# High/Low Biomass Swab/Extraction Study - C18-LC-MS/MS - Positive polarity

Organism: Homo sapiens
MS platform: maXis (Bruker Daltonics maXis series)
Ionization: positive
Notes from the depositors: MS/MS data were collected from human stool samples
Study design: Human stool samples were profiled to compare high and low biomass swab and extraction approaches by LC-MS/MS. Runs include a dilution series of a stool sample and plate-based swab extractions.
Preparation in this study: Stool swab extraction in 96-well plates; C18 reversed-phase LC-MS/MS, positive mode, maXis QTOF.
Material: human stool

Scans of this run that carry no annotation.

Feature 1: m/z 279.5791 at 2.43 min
277.0771:54 268.0702:100 263.0831:41 259.0655:49 219.0592:20 204.2627:23 184.0705:30 183.0656:20 149.0235:47 123.1154:26

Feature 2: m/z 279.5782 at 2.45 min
277.0756:37 270.0672:43 268.0695:100 259.0662:62 258.0737:41 185.0816:49 170.0672:25 149.0238:97 124.9905:35 110.9763:45

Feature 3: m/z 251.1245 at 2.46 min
251.1249:100 235.0662:12 217.0504:14 209.1161:15 209.0356:13 204.0496:13 185.0834:15 176.0777:12 165.1102:13 115.0755:12

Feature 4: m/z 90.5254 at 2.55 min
90.5262:59 88.0230:54 79.0166:100

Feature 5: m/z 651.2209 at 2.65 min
507.1655:6 467.1859:7 365.1320:12 349.0786:6 339.1150:15 338.1927:7 338.1065:36 337.1065:100 307.1477:8 269.1303:7

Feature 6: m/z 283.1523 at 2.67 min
283.1536:100 265.1452:14 260.0846:13 246.1617:14 223.0931:13 207.0625:12 169.0838:17 163.0752:17 159.8064:13 121.0996:12

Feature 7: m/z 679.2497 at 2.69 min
367.1460:11 366.1362:31 365.1362:100 343.1012:9 338.1076:15 337.1053:92 259.0851:8 216.1519:9 215.1386:11 189.1299:9

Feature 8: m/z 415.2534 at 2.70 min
415.2566:100 371.7487:37 363.3252:34 353.1614:34 307.0429:38 278.1245:42 244.0822:33 177.1089:42 137.0213:36 133.0854:81

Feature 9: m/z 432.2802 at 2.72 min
415.2544:82 413.1776:100 371.2277:58 326.0863:60 261.1020:73 254.1011:65 237.0639:81 223.1530:65 154.1273:78 151.0427:68

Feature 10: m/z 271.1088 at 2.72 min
261.0822:79 260.0974:78 231.0536:74 229.2237:88 229.0800:85 229.0214:73 213.0420:100 202.0268:79 197.0429:72 140.0494:76

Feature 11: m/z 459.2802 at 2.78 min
459.2754:53 293.1057:32 281.1084:26 261.1168:26 257.1207:28 177.1128:37 160.9923:31 133.0869:100 129.1007:28 89.0610:79

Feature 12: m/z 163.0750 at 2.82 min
163.0767:100 161.0351:20 155.0146:19 150.0254:19 143.9943:31 142.0256:24 139.9812:32 123.0469:19 106.0338:20 105.0336:24
